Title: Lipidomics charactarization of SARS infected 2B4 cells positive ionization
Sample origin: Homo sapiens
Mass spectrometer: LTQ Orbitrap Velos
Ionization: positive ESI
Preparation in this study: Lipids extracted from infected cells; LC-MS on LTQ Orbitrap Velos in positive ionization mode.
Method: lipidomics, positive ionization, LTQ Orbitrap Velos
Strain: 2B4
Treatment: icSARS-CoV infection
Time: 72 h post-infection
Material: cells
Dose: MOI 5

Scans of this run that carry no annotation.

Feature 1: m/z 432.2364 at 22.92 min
98.9841 200
143.1053 95
144.1095 44
171.1375 999
172.1409 674
233.1500 95
270.2762 46
279.1916 68
281.1525 63
288.2332 79
315.2283 398
316.2323 202
316.3193 53
329.2459 100
361.2703 126
362.0227 40
376.3413 78
385.3059 160
386.3090 107
414.0825 54
432.2347 49

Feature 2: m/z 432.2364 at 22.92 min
171.0728 713
172.0918 505
243.0570 82
288.3231 124
315.1977 181
316.1984 106
317.1967 144
320.8811 201
322.9203 78
329.2071 220
330.2809 96
344.0014 118
361.2770 230
362.2423 88
375.2576 160
376.2037 321
385.3305 141
386.2616 181
397.2170 67
413.3195 179
414.2837 805
415.2258 999

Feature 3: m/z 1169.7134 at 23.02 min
518.5721 83
536.5915 198
554.5001 82
698.6620 438
716.7155 81
860.7297 232
878.7053 51
1151.6954 999
1152.5790 48
1169.6990 48

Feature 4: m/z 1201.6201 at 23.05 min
94.0056 33
119.0170 31
125.0409 40
133.0641 60
135.0800 133
147.0800 44
163.0720 45
209.1162 110
233.1505 260
235.8671 36
247.9582 32
344.7956 33
518.7659 48
532.3451 36
547.1490 38
688.3351 33
904.3492 40
964.1063 43
1067.5107 46
1201.6198 999

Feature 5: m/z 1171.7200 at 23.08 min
284.3223 87
302.3374 230
303.2427 125
537.6525 71
554.4325 61
556.8425 53
699.7465 192
700.6490 156
811.4415 55
861.6512 90
862.7383 81
864.5676 89
866.5393 54
1111.6008 64
1115.7216 62
1125.5966 59
1126.6238 78
1127.6825 70
1135.8597 59
1153.8298 999
1154.6299 59
1171.7118 449

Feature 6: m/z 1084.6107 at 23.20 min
289.2212 163
493.3722 61
535.2986 272
573.3489 152
597.4935 122
609.2465 51
777.4626 122
779.4781 128
818.6495 50
819.4806 999
857.5149 366
909.5110 116
951.5618 67
969.5546 86
1066.6761 130
1067.6687 93

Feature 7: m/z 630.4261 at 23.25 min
155.0378 68
172.0769 323
347.1535 92
403.1836 476
459.2709 999
460.0435 44
557.3654 44
574.3006 93
612.6620 48
613.4257 371

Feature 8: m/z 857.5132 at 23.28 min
184.0729 999
259.1687 114
267.2099 135
283.0180 116
285.2206 134
313.2728 388
341.2460 222
597.4855 133
857.5172 73

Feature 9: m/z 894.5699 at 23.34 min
121.0687 72
165.0540 262
184.0729 324
219.1016 71
219.1732 257
221.1166 286
258.9029 68
267.1208 274
323.1850 209
415.1738 448
431.1686 999
466.7915 65
471.2360 321
487.2314 647
527.2974 280
543.2929 550
579.2209 571
599.3539 137
635.2815 230
691.3427 293
747.4056 224
803.4556 86

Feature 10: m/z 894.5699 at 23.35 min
543.3123 42
597.2232 84
653.3083 390
691.3662 111
709.3235 999
747.4332 223
765.3348 758
803.4742 75
821.5813 55
859.5342 56

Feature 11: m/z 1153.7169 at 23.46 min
520.5432 335
521.3881 84
538.1545 79
635.3743 82
682.6395 192
683.6632 86
700.6575 129
736.5269 72
742.3984 55
744.6964 67
844.7108 242
845.6978 76
846.5295 114
862.7311 61
888.4434 206
1041.8857 59
1090.6924 58
1097.6917 146
1118.0104 93
1118.7657 200
1135.6632 999
1136.8699 99

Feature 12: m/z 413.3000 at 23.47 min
167.1427 573
215.1061 60
217.1219 44
245.1164 42
245.1532 450
271.1689 107
273.1844 56
283.1687 88
301.1793 567
339.2313 51
357.2415 999
413.2958 114

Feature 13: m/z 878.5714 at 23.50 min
527.3251 120
619.4592 48
637.2979 106
675.3695 81
693.3525 481
731.4531 385
749.3883 999
787.5071 113
805.3767 124
843.6087 102
860.6295 82

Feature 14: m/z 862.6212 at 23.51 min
132.8484 42
184.0728 999
207.9973 194
242.3035 48
264.2677 349
265.2717 242
266.2731 55
293.8222 45
329.0706 46
409.4281 43
439.4810 48
539.7439 56
577.5444 56
712.6791 56

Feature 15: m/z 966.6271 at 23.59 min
527.3474 79
706.6708 80
725.4664 73
763.4619 109
770.4062 129
781.5159 164
819.4711 423
837.4862 999
857.5615 147
875.5199 671
881.5287 84
893.5588 574
894.7217 69
906.8141 129
910.5463 95
913.6063 125
920.7154 87
930.5270 138
931.5885 493
939.9177 83
948.5632 609
949.5724 573

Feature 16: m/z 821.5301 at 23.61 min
95.0854 57
121.1010 42
129.0539 52
149.1314 46
184.0728 533
185.0767 63
219.1729 72
269.2253 57
293.2258 130
311.2361 192
339.2885 999
367.2620 63
385.2728 231
483.2493 41

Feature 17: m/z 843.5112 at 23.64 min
120.9659 532
184.0729 518
195.0024 109
283.0182 71
339.2885 999
361.2704 116
385.2728 656
407.2546 954
425.2639 44
459.2466 461
487.2201 80
505.2314 927

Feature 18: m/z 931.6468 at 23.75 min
154.8405 68
171.9723 51
171.9815 55
181.9545 59
184.0728 355
219.1736 619
233.1533 206
234.1580 101
259.1679 73
265.0100 69
283.0183 999
286.9882 234
290.3163 66
369.3231 73
429.4276 61
454.4639 67
463.7711 65
490.0220 56
551.7644 63
614.7772 67
655.3030 74
671.4883 110

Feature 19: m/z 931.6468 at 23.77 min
261.1447 43
283.0344 154
286.9213 75
466.3250 999
649.4829 55
671.5934 995
672.3568 48
689.7003 78
713.5129 49
875.7372 116
887.6075 48
896.3017 73
901.6041 58
913.5298 158
914.5760 116

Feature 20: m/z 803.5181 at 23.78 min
95.0854 54
155.0098 65
184.0728 999
185.0764 75
227.1998 78
255.2308 73
269.2255 54
293.2256 123
311.2362 191
339.2885 917
385.2720 181
465.2384 53

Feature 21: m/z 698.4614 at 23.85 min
284.2280 65
311.3188 43
518.4984 285
536.5190 131
564.4165 57
569.3790 77
600.5228 73
607.4471 102
625.3243 999
663.4160 108
668.5805 50
680.5814 273
681.4394 593

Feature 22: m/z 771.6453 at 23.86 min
120.9659 106
184.0729 999
185.0770 117
195.0024 123
197.7865 43
226.9850 44
311.2554 44
312.2599 47
339.2895 80
340.2928 54
432.2237 42
459.2451 74
460.2480 64

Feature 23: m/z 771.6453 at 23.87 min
183.9918 376
244.1110 60
313.2306 53
364.3379 60
365.2030 48
407.2729 116
408.2593 114
431.2220 167
432.1940 294
433.2287 404
459.2584 357
460.2656 363
461.2554 259
586.6618 66
599.4974 291
630.5533 206
637.4082 103
673.6398 120
735.4634 148
736.5343 56
753.5246 999
754.5599 425

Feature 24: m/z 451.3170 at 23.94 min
124.9998 8
219.1740 55
231.1739 15
233.1530 81
269.1272 18
281.1273 23
299.1189 17
315.2285 65
333.2394 17
345.2392 21
351.2050 194
381.2161 34
385.3071 11
395.2571 24
397.3069 13
415.3170 175
421.2837 15
433.2821 9
451.3218 999

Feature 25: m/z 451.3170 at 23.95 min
233.1470 76
270.3100 47
288.2639 52
296.3055 42
339.1908 53
351.2211 651
352.1797 46
368.1971 42
369.2145 163
381.2136 435
394.3094 118
395.2519 312
413.2883 127
414.3302 61
415.3405 999
416.3604 72
421.2989 109
423.3884 74
432.4276 76
433.3447 424
434.4129 52

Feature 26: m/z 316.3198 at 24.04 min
106.1376 63
260.1182 26
270.2190 59
296.3369 35
297.2899 338
298.3213 344
316.3178 999

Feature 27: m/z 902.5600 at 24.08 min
184.0806 88
471.2940 56
563.3031 56
603.6697 94
624.6440 73
642.5119 230
685.4588 81
717.6393 76
719.9526 56
726.6044 83
761.5257 77
791.6361 50
817.4810 55
845.9388 51
846.5991 105
856.4786 50
866.6157 209
867.6010 59
868.5806 70
874.5330 53
884.5930 999
885.6721 285

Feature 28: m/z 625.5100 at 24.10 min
140.9770 56
237.0726 45
239.1641 50
240.1711 42
281.0899 313
282.0926 84
293.1446 43
313.2397 176
314.2392 227
315.2307 66
332.2941 54
337.1694 999
338.1760 341
339.2467 171
341.2719 83
368.2435 63
607.5106 57
625.5007 278

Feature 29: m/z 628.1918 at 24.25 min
269.1873 67
339.2235 56
340.2469 53
341.2907 999
342.3013 266
371.0822 96
593.0054 42
609.5649 41
610.4673 77
611.3812 77

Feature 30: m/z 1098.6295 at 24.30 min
289.1318 129
549.3396 332
573.3336 83
741.4022 43
777.5084 49
793.3802 86
833.4996 999
857.4779 374
909.4719 79
965.5748 47
983.5731 117
1081.5586 80

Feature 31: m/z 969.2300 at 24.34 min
339.9610 73
594.2001 382
595.2227 999
612.2040 41
613.1906 132
952.0836 121

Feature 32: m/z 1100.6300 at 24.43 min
289.1125 98
290.2050 73
549.3112 157
550.3080 253
551.3173 163
573.4202 57
574.3813 73
575.3252 49
743.4573 43
795.5178 70
833.4789 181
834.4877 575
835.4859 999
858.5394 184
859.4723 343
911.5899 64
967.6174 63
985.5777 148
1082.7648 82
1083.6487 129

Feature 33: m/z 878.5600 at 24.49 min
183.9875 189
492.4026 51
510.4520 318
579.5145 95
594.4208 226
623.5078 60
640.3287 87
641.6208 47
693.5701 131
712.4518 192
731.5698 57
749.3853 164
787.4263 51
819.6199 57
832.6323 51
834.5763 93
842.6424 158
843.5919 110
844.6631 131
850.6944 48
860.5737 999
861.6454 165

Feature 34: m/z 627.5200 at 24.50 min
203.1090 48
269.1659 69
270.1904 68
339.2544 651
340.2447 999
341.2607 704

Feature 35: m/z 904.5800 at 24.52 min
184.0475 91
286.9978 387
481.3564 64
486.1231 56
605.6884 54
626.7088 47
644.6488 69
648.4496 70
666.5272 67
719.4862 114
751.4298 46
832.5566 77
844.6302 103
845.5934 52
848.5535 128
858.5895 76
860.5969 120
869.1445 118
875.6601 83
886.6655 999
887.6584 321
888.3486 45

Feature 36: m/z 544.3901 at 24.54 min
184.0127 317
270.3130 145
271.2738 86
288.3468 144
316.3450 105
332.3287 88
383.1732 202
401.2539 122
446.2325 270
457.4053 127
484.2848 101
487.3484 177
488.2745 907
497.4127 89
498.3872 168
508.3664 126
509.3367 383
512.3515 87
525.6437 300
526.3972 999
527.3568 481
535.7100 104

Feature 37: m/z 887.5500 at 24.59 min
625.5476 165
626.5631 276
627.5449 999
628.1493 45
869.6054 162

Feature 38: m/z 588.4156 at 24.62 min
132.0632 999
313.3041 59
314.2847 59
341.3001 45
342.2995 42
392.3394 104
425.4749 48
532.3928 117
544.5052 43
552.4106 57
553.3860 81
570.4296 265
571.3666 373

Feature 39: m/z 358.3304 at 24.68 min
87.0332 107
272.2747 383
298.2963 999
301.2699 41
302.1598 142
340.2571 127

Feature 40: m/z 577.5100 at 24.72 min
135.0258 137
149.0483 119
165.1197 107
237.1886 256
238.1730 177
239.1812 631
240.1945 175
247.2020 248
263.1909 159
264.1916 176
265.2155 999
266.2047 172
267.2109 132
314.3132 106
319.2508 109
320.3123 282
321.2488 418
341.2734 165
503.4692 392
521.3589 352
559.3729 552
560.4133 167

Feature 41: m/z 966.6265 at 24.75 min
259.1038 257
527.2460 80
545.3595 117
583.4120 69
597.3445 75
639.5041 305
747.5076 189
763.4685 136
781.4312 81
785.5016 530
803.4672 528
819.5364 228
837.5659 71
841.6282 939
859.5081 479
875.6375 197
897.6081 999
903.5225 100
915.7081 161
930.6171 135
931.6287 625
948.6539 191

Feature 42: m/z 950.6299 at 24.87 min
299.1095 66
307.1349 42
342.3407 45
363.1507 47
417.3696 60
419.2947 73
420.3261 68
475.3749 83
476.4095 60
689.7563 87
690.5175 160
765.4835 118
803.6364 92
859.5422 82
889.6395 78
890.6659 98
897.5784 51
906.6543 44
915.6654 178
932.7662 277
933.7276 999

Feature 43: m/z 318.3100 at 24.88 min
75.0649 252
76.1031 46
93.0413 876
94.1159 180
107.1382 62
119.0902 129
226.2361 58
240.2115 48
241.2388 108
248.1864 65
262.2081 75
283.2962 99
299.2954 81
300.2655 999
301.3025 58

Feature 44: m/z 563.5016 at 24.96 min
123.0659 77
135.0681 148
137.0600 120
149.1221 98
151.1667 113
221.2013 74
225.1404 181
233.1829 229
237.2530 99
239.1622 593
247.2011 101
251.1881 999
265.2132 385
307.2213 175
321.3112 74
339.2727 137
419.2330 133
475.2687 207
489.4476 246
507.3116 401
527.3622 73
545.4484 254

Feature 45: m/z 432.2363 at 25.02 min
98.9840 250
171.1374 51
172.1409 52
299.3131 43
311.2938 999

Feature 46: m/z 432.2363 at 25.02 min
311.2771 999
312.1921 67
320.8144 121
322.9043 71
341.3131 222
357.2335 61
358.2466 65
361.2755 41
375.2275 112
376.1916 174
377.1896 65
396.2424 57
397.2826 54
413.3421 136
414.3239 399
415.2474 542
423.2361 62

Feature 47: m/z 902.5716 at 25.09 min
184.0798 63
497.3607 47
504.8705 62
536.5544 52
577.2852 53
580.4616 105
603.6320 211
623.5209 52
642.6122 136
644.3054 52
668.1132 72
670.3932 48
735.7279 127
812.0444 93
816.4091 62
848.4808 106
858.9614 51
866.6893 274
872.4893 72
884.6541 910
885.8379 193
902.5659 999

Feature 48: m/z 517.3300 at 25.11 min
404.2253 67
459.3263 146
460.3112 999
461.2522 612

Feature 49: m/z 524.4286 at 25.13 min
195.0850 44
270.2604 352
281.1306 46
506.4448 999
507.4405 297

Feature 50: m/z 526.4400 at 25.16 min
195.1379 276
196.1413 187
270.2790 473
271.2823 582
272.2854 55
281.1743 62
282.1776 71
343.2304 43
507.4235 889
508.4265 195
526.4372 999

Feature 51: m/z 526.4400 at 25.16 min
270.3174 158
271.3065 207
507.5257 999
508.4700 194

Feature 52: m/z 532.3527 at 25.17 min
418.2402 45
474.3016 224
475.3202 282
476.2870 999
477.2248 43
486.3623 63
497.4214 53
513.4318 64
514.3801 234
515.3497 147

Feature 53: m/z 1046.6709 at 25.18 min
268.2752 86
282.2669 143
286.3325 239
302.3238 114
339.3207 154
602.3947 145
605.5880 176
651.3091 87
834.5906 77
861.6168 93
897.5568 98
937.4230 143
955.6384 80
990.5509 114
1002.6170 93
1010.1111 86
1011.0148 83
1011.7039 115
1016.8865 76
1019.4567 225
1028.7683 999
1029.7618 272

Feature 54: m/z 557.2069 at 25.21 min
183.1652 130
340.0043 101
540.1263 999

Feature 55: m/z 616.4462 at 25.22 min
270.2565 90
298.3218 106
313.2273 118
323.1917 131
327.2801 102
328.3327 299
329.2864 218
340.3741 172
341.3134 94
342.3622 105
453.4262 101
475.3389 101
515.3934 352
534.4565 103
560.3000 495
573.5842 190
580.5930 187
581.3831 335
598.3647 999
599.4055 721
607.5973 744
608.5896 98

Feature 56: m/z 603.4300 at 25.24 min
163.0915 268
175.1702 141
177.1641 137
239.1886 215
240.1841 206
263.2175 228
265.2307 511
271.2184 154
272.2830 169
289.2529 195
290.2260 266
313.3446 144
314.2367 255
341.3328 173
345.2445 603
346.2615 999
347.3298 502
528.5450 236
529.5065 256
547.4868 267
585.3528 325
586.4227 153

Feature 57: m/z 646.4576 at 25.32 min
132.0573 482
184.0620 85
227.1727 71
419.3627 70
420.3955 90
437.4295 344
505.3525 60
534.4945 54
548.5218 63
566.2105 160
573.3457 144
586.4386 70
590.4410 369
591.3942 99
610.7004 144
611.4623 154
616.4465 49
618.4780 60
627.5403 192
628.5115 999
629.5114 692
637.5120 168

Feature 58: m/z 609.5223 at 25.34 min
155.0950 148
169.1758 130
225.1716 311
263.2420 140
279.3452 131
281.1962 913
285.1206 128
293.2635 153
340.0083 213
341.1019 167
355.0262 778
367.2201 186
369.2365 200
497.3286 138
535.2068 169
553.2842 999
573.4051 508
574.3757 260
581.3794 124
591.4510 992
592.5122 528
598.0235 188

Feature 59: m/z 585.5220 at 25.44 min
131.0033 70
157.0583 81
171.0337 89
185.0461 75
187.1534 65
199.0634 61
201.1054 74
203.0898 287
213.1823 67
225.1445 99
241.1565 62
269.1568 999
271.1870 137
281.1894 242
287.1641 204
297.0839 260
298.1382 292
299.2147 245
343.2222 82
353.2858 117
529.2921 165
567.3660 146

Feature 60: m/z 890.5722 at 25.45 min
184.0282 49
505.3574 44
548.5651 127
555.2864 73
599.4844 63
609.5886 69
628.6848 48
629.5668 51
630.6104 98
631.5638 77
658.5164 41
705.5311 145
761.3228 74
799.5825 80
817.4838 61
834.5358 182
854.5421 56
855.5311 144
861.7383 58
872.6135 999
873.6002 114

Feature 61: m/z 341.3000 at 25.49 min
81.0941 154
83.0927 110
85.1141 60
95.0917 205
97.0879 206
109.0789 170
111.0843 125
121.0435 60
123.0638 140
135.0623 64
136.0556 66
137.0509 108
151.0541 69
247.1996 62
248.2167 230
249.2022 108
265.2085 90
266.2166 396
267.2167 432
284.1436 132
285.1990 999
323.2169 92

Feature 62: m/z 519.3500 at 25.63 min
331.1458 80
332.1487 198
333.1515 150
387.2065 235
388.2109 872
389.2139 999
405.2206 43
406.2209 277
407.2242 353
419.2297 41
443.2737 49
444.2733 362
445.2765 662
462.2838 279
463.2880 597
501.3424 49
519.3530 253

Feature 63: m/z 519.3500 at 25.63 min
406.2507 45
444.3087 134
461.3961 164
462.2980 999
463.2126 228
500.3160 81
